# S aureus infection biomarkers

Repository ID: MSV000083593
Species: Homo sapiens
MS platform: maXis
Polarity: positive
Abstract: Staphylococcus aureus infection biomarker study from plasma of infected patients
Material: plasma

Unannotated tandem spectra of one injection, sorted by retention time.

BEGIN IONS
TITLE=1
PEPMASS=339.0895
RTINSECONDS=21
337.1449 8
234.9809 9
221.0145 8
218.0796 3
207.0512 4
206.9807 4
206.0555 4
188.0664 3
178.0712 3
177.0678 5
176.0657 100
163.9737 3
160.0900 4
160.0273 3
159.0266 40
150.0182 3
149.0177 42
98.9016 3
END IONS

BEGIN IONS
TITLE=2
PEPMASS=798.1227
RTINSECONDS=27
623.0327 3
622.0286 11
210.0517 3
203.0505 7
177.1010 7
161.0773 11
160.0753 100
END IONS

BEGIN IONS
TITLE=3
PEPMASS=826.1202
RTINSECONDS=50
624.0359 3
623.0298 13
622.0294 100
540.0067 3
205.0968 10
189.0732 4
188.0700 42
159.0923 2
146.0592 5
END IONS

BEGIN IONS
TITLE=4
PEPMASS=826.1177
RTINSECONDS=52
623.0302 14
622.0289 100
540.0021 2
206.0998 2
205.0969 8
189.0736 7
188.0700 46
146.0619 3
END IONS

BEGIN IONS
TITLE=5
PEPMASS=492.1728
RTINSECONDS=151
376.0414 2
371.0616 3
302.1308 3
301.1341 22
300.1454 12
299.1367 60
243.0523 3
229.0549 5
228.0484 27
227.0572 31
226.0508 100
225.0399 2
212.0333 4
200.0098 5
186.0116 3
184.0120 14
183.0454 2
END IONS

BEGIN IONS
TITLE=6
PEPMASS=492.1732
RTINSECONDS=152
419.0795 3
378.0404 3
328.1359 2
303.1052 2
302.1429 7
301.1406 8
300.1437 22
299.1385 53
229.0515 10
228.0470 25
227.0563 29
226.0493 100
212.0394 3
200.0073 7
186.0061 7
185.0163 3
184.0186 14
182.0337 3
END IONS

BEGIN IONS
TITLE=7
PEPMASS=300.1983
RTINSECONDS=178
229.0572 43
228.0599 5
227.0570 100
216.1292 9
212.0350 30
202.1071 19
186.0130 17
185.0198 13
184.0158 83
183.0328 13
161.0259 5
159.0638 9
145.0489 26
128.0220 5
123.1172 5
115.0411 5
102.0902 25
99.0431 9
END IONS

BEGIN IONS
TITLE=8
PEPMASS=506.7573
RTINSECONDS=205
344.1305 11
244.1314 18
240.1342 21
226.1189 32
215.1406 12
213.0926 11
209.0944 9
201.0865 10
198.1225 14
185.0917 9
180.1007 7
154.0713 7
130.1068 8
129.1022 100
120.0780 8
104.0554 7
102.0556 17
84.0782 7
END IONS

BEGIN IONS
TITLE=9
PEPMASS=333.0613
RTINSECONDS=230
333.0645 8
284.1094 7
283.1073 26
255.1119 14
243.0963 5
242.0988 19
241.0941 100
240.0891 27
229.0959 9
227.1162 14
227.0784 7
226.0721 33
214.1070 5
213.1028 27
212.0935 13
210.0853 7
198.0866 5
197.0747 5
END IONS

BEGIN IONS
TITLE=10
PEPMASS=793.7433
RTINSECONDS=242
764.9338 12
764.4305 24
763.9267 11
514.1767 42
443.1419 18
339.2030 31
310.1368 15
284.1225 53
263.1364 14
231.0638 11
214.0919 14
213.0870 100
211.1453 15
197.1228 23
185.0545 12
183.1511 31
169.1363 14
110.0702 15
END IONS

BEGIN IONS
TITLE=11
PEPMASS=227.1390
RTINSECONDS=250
207.9873 5
201.8698 3
200.0095 3
181.9891 13
180.9975 7
179.9930 100
167.9999 3
166.9844 10
157.0551 4
137.0235 5
136.0209 31
116.0481 6
109.0115 6
104.0486 4
101.9367 3
END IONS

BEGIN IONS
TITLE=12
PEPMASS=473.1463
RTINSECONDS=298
473.1470 100
418.0853 6
417.0801 23
415.2715 10
409.1715 24
309.1188 5
272.9222 6
266.9782 11
205.0231 7
END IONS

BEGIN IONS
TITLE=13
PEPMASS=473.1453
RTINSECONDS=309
473.1464 69
417.0853 2
411.1655 6
410.1772 19
410.1217 2
409.1758 100
266.9761 2
227.0494 2
END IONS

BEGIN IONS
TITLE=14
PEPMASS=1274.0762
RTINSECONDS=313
874.4783 40
762.4069 19
761.4032 29
729.2893 24
674.3747 15
575.3026 36
463.2176 18
462.2180 39
358.1727 100
354.1733 18
231.1129 17
230.1124 95
226.1190 39
195.0772 19
159.0913 23
129.1013 40
119.0788 15
101.0719 19
END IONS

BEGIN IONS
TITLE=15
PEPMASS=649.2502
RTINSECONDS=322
649.2563 6
538.2770 2
490.2550 2
429.1617 6
428.1632 4
428.1319 4
411.1523 3
326.1238 11
315.1333 2
311.1372 4
301.1427 5
300.1391 23
299.1396 100
285.1361 4
256.1167 2
233.0897 3
187.0851 3
130.0632 4
END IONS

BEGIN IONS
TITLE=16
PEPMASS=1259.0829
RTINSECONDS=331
702.3373 5
556.2737 5
544.2671 5
441.2151 8
440.2149 21
422.2108 5
417.2148 20
416.2127 100
398.2032 13
270.1427 8
249.1251 5
248.1241 35
230.1102 7
216.0995 10
147.0738 11
136.0746 13
129.1016 6
120.0816 6
END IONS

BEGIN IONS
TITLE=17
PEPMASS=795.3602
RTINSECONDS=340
411.1781 5
410.1807 25
409.1725 100
339.2078 4
332.1270 4
331.1313 5
207.1133 7
203.0733 4
187.1068 7
184.0689 14
169.0407 4
165.0517 5
159.0937 5
159.0706 4
147.0736 4
136.0791 4
129.1010 4
120.0799 12
END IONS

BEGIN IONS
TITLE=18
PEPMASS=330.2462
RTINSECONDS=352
268.2608 19
225.1677 6
195.8935 6
193.1938 9
168.0321 6
167.0329 95
147.1158 8
145.0919 6
139.0376 13
125.0230 100
124.9998 9
119.0869 7
111.0424 8
105.0664 13
101.0460 7
97.0313 7
96.0741 7
95.0462 7
END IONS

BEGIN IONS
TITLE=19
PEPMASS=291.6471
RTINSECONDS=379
258.0360 6
228.9809 26
216.9788 77
198.9670 21
190.9633 57
185.0721 6
184.0725 100
180.9550 6
172.9551 10
162.9447 18
149.0105 11
136.9285 11
131.0007 11
125.0006 9
112.9885 6
105.0709 9
104.1035 9
91.0538 6
END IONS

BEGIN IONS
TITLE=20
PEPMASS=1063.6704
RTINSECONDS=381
1063.6705 20
546.3447 5
545.3417 26
544.3386 94
542.3196 5
526.3282 5
522.3450 4
521.3421 26
520.3387 100
502.3286 5
483.2480 2
185.0760 3
184.0725 46
104.1064 21
END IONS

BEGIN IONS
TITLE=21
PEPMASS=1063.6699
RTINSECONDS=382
1063.6676 12
1061.6432 3
566.3203 2
546.3474 4
545.3422 28
544.3389 91
543.3224 9
542.3213 28
526.3270 5
522.3431 5
521.3416 26
520.3389 100
502.3305 6
484.2538 4
483.2471 17
185.0755 3
184.0724 64
104.1065 36
END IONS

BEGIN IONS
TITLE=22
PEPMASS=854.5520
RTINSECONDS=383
566.3109 3
544.3307 11
543.3215 23
543.2728 2
542.3211 100
526.3221 2
508.2472 2
507.2418 3
485.2621 5
485.1797 3
484.2476 17
483.2485 96
184.0748 11
146.9798 4
105.1082 6
104.1058 41
104.0701 2
86.0980 2
END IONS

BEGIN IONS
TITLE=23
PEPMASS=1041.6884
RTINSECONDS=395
1041.6862 16
548.3605 5
547.3586 29
546.3545 96
544.3383 2
528.3431 5
518.3187 5
498.3475 3
497.3415 25
496.3383 100
479.3323 2
478.3288 7
459.2477 2
185.0763 3
184.0729 52
104.1062 26
END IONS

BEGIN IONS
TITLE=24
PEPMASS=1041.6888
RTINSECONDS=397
1041.6849 7
1039.6793 5
548.3613 6
547.3569 16
546.3579 65
545.3467 6
544.3403 24
523.3570 8
522.3557 35
519.3254 9
518.3241 27
497.3404 19
496.3410 77
485.2589 9
459.2455 13
185.0771 5
184.0726 100
104.1075 30
END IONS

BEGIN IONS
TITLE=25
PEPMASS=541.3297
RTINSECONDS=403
505.3458 5
504.3444 15
504.2774 4
486.2656 5
485.2632 100
475.2145 9
445.2030 3
340.2896 4
339.2881 25
339.2199 5
240.0992 4
228.9776 3
216.9784 6
184.0715 15
163.0154 3
146.9816 17
104.1064 56
86.0951 3
END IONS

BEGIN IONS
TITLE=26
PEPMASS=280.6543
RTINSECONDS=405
228.9782 26
216.9780 48
198.9680 16
192.9577 7
190.9629 37
185.0740 11
184.0727 100
180.9565 7
172.9507 19
167.0200 8
162.9466 13
154.9415 11
149.0127 16
136.9287 9
131.0018 14
124.9993 22
112.9907 11
104.1068 52
END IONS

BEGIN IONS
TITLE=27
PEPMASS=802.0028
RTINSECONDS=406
544.3308 9
504.3364 6
502.3258 5
485.2597 15
445.2772 9
443.2635 5
355.1773 4
194.9979 4
185.0729 6
184.0735 100
133.0839 5
125.0023 5
104.1068 47
98.9817 4
END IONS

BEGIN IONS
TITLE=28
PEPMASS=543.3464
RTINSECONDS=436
506.3580 9
506.3008 4
495.2322 3
488.2845 8
487.2786 100
477.2272 5
443.2572 3
341.3060 28
334.9612 3
300.0649 6
299.0597 17
240.1012 4
216.9820 4
190.9612 3
184.0732 19
146.9814 20
104.1063 51
86.0968 4
END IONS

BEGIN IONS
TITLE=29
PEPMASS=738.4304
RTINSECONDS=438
277.1430 7
241.0901 9
240.0979 10
239.0942 40
235.1001 12
195.0496 7
191.0729 40
189.0934 24
185.0743 11
184.0745 56
165.0585 7
148.0494 13
147.0475 100
146.0705 13
145.0675 25
133.0864 12
121.0323 10
104.1071 9
END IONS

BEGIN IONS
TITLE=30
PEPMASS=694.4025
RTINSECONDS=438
497.2783 15
240.0953 12
239.0931 50
235.0984 12
221.0807 10
192.0763 9
191.1316 8
191.0743 59
189.0909 14
187.1211 8
184.0727 26
165.0604 17
148.0504 14
147.0457 100
145.0686 16
133.0819 7
129.0809 7
117.0893 10
END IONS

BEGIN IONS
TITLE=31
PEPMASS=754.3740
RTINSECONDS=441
361.2700 3
325.0776 5
301.0610 13
300.0634 26
299.0624 100
281.0529 15
251.0645 4
235.0991 3
192.0719 3
191.1248 3
191.0717 5
185.0762 5
184.0723 63
177.1115 10
148.0482 4
147.0487 6
89.0606 4
81.0713 3
END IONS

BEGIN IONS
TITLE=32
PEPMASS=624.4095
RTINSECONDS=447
622.0292 100
558.0204 5
541.0112 3
540.0075 17
477.9908 7
475.9947 5
455.9891 3
415.9677 3
413.9760 3
393.9708 4
331.9513 3
END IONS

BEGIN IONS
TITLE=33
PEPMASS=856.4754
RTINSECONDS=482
856.4724 10
666.4809 5
305.9785 7
295.1019 5
235.1011 22
227.0462 7
226.0443 6
225.0421 28
195.0481 9
192.0755 14
191.0740 54
189.0930 12
184.0727 53
165.0555 10
148.0492 11
147.0462 100
145.0678 24
133.0885 11
END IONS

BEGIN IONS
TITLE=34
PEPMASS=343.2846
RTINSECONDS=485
265.2661 6
264.2668 60
185.0782 13
184.0717 100
124.9967 13
104.1078 5
95.0880 6
86.0917 5
END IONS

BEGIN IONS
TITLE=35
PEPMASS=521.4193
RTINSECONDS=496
506.3599 4
467.2537 4
337.1912 4
264.2720 4
236.0563 6
223.0608 4
195.0618 9
188.0582 4
185.0779 4
184.0721 100
177.1582 6
167.0751 5
163.1516 4
151.0692 5
149.0634 4
133.1021 4
131.0859 4
121.1035 5
END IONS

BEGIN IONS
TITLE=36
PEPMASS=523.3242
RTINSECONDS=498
523.3244 100
521.3076 15
495.2184 2
468.2641 3
467.2587 6
465.2466 3
446.2953 2
434.1709 2
316.1430 2
273.9979 3
258.0055 2
256.0049 2
197.0738 2
185.0714 4
184.0738 52
147.1182 2
105.1067 2
104.1096 3
END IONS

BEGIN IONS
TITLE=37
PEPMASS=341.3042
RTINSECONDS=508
264.2676 23
262.2520 16
236.2327 9
229.0910 5
200.1088 6
184.0753 100
124.9988 14
86.1019 5
END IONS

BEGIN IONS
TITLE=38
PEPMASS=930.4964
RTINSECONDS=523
930.4828 8
504.3455 10
369.1218 8
305.9822 22
301.0533 8
299.0643 21
283.9977 9
235.0987 25
193.0731 20
191.0736 58
189.0960 13
184.0736 43
177.1115 8
167.0499 8
165.0558 10
149.0442 11
147.0465 100
145.0707 27
END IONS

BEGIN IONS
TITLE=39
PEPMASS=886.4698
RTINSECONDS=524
627.5203 17
541.3098 12
306.9838 17
305.9809 14
283.9981 33
268.0056 14
233.1215 13
195.0479 24
192.0810 17
191.0721 47
189.0942 37
184.0719 29
167.0559 12
165.0544 12
148.0472 12
147.0461 100
145.0699 17
133.0873 14
END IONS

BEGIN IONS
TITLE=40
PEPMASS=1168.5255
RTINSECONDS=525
586.2707 9
585.2690 37
584.2634 93
301.1455 3
300.1420 19
299.1392 100
287.1331 6
286.1289 30
184.0723 5
END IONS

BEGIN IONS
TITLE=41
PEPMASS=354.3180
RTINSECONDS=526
265.2654 9
264.2661 61
236.2316 5
185.0780 5
184.0734 100
124.9989 20
98.9154 4
85.0471 4
82.0639 4
END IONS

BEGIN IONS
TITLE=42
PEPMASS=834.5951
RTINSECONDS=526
834.5922 6
832.5792 5
775.5201 3
774.5059 3
773.5073 5
652.5375 3
651.5298 7
650.5204 7
649.5145 8
493.4796 5
492.4768 14
474.4586 4
265.2693 4
264.2675 20
237.2416 4
236.2373 23
184.0720 100
146.9829 13
END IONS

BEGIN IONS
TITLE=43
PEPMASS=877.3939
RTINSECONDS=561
877.3933 28
874.6487 3
577.5165 5
305.9786 6
297.0198 3
284.0008 5
268.0040 4
225.0421 6
192.0721 5
191.0760 7
190.1001 3
189.0956 5
185.0764 6
184.0728 100
177.1163 4
151.0199 3
147.0459 19
145.0661 3
END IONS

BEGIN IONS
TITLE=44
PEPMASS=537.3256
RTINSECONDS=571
499.2792 17
421.2221 10
366.1740 23
365.1695 80
327.1192 10
311.2959 9
310.1063 26
309.1034 84
284.2869 8
283.2809 25
282.2792 62
281.2992 17
271.0561 16
254.0410 10
253.0429 100
252.9939 7
195.0296 7
189.1667 12
END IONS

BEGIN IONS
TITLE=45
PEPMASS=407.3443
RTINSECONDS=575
405.3515 4
368.3924 3
265.2721 10
264.2640 41
262.2516 26
185.0679 6
184.0736 100
184.0399 4
124.9961 17
113.0596 3
86.0964 5
END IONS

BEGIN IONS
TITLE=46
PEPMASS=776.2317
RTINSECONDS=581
429.0872 31
386.2765 10
385.2735 21
373.0826 17
371.0999 30
360.0300 16
359.0277 52
357.0684 20
356.0706 35
355.0697 100
300.0625 15
299.0603 57
285.0084 21
281.0499 13
225.0444 15
223.0643 38
184.0727 95
167.0553 16
END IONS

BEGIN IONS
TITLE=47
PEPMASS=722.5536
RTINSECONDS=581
722.5560 51
542.4866 4
186.0826 2
185.0758 5
184.0731 100
177.1113 3
147.1209 3
146.9799 4
END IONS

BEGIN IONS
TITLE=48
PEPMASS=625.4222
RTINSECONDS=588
623.0325 37
622.0282 100
558.0156 5
541.0067 6
540.0081 14
477.9889 6
475.9913 4
455.9900 4
415.9733 2
413.9789 2
394.9749 2
393.9649 3
331.1301 3
END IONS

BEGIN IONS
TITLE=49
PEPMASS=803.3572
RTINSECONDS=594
690.2974 5
621.4782 6
599.4932 6
355.0739 4
283.9946 8
239.0925 5
235.0966 8
225.0405 12
195.0504 7
193.0699 5
191.0765 9
189.0936 5
184.0732 100
184.0165 5
167.0499 8
148.0484 7
147.0447 12
146.9782 6
END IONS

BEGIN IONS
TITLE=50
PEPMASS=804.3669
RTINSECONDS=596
804.3672 7
801.6185 6
745.4910 8
625.5245 7
563.0884 5
225.0420 8
195.0507 9
191.0973 7
191.0715 13
189.0914 7
185.0807 8
184.0717 100
167.0512 5
147.0446 23
146.9807 16
121.0291 6
END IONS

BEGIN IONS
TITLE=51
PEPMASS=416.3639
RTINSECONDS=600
416.3633 11
205.1221 2
192.1145 3
191.1069 33
177.0903 6
164.0823 2
163.0767 3
152.0796 11
151.0750 100
150.0664 22
123.0792 4
122.0717 4
END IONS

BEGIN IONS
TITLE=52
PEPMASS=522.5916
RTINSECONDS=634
522.5965 100
264.2690 12
249.1857 6
231.1800 5
223.0611 5
184.9783 6
END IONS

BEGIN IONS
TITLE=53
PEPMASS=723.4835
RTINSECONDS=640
686.4424 24
686.3469 3
685.4344 100
664.4595 7
663.4570 12
663.3497 2
609.3921 4
608.3998 13
607.3882 20
553.3522 3
552.3301 18
552.2401 2
551.3292 35
497.2953 2
496.2737 9
495.2672 43
439.2040 7
END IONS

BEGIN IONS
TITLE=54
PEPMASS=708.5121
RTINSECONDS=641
665.4591 6
664.4645 26
663.4518 54
663.3124 3
609.4013 7
608.3962 39
607.3907 86
607.2626 3
553.3335 9
552.3333 41
551.3297 98
497.2708 7
496.2703 27
495.2668 100
495.1874 5
440.2134 6
439.2064 25
383.1399 5
END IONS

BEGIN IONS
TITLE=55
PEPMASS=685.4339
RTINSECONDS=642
685.4368 100
553.3306 1
END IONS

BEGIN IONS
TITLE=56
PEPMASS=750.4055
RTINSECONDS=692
750.4141 3
712.3818 21
711.3797 63
711.2770 3
710.3840 45
709.3798 100
709.2570 4
695.3580 3
693.3148 4
255.1172 3
END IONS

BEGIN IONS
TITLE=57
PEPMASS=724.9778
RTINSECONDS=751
724.9756 11
713.9683 7
712.9565 6
711.9594 21
703.9525 35
702.9717 16
701.9604 100
685.9366 10
684.9677 6
683.9553 18
681.9561 18
665.9438 9
637.9449 6
622.0261 14
602.9885 6
602.0207 12
582.0112 11
282.8836 9
END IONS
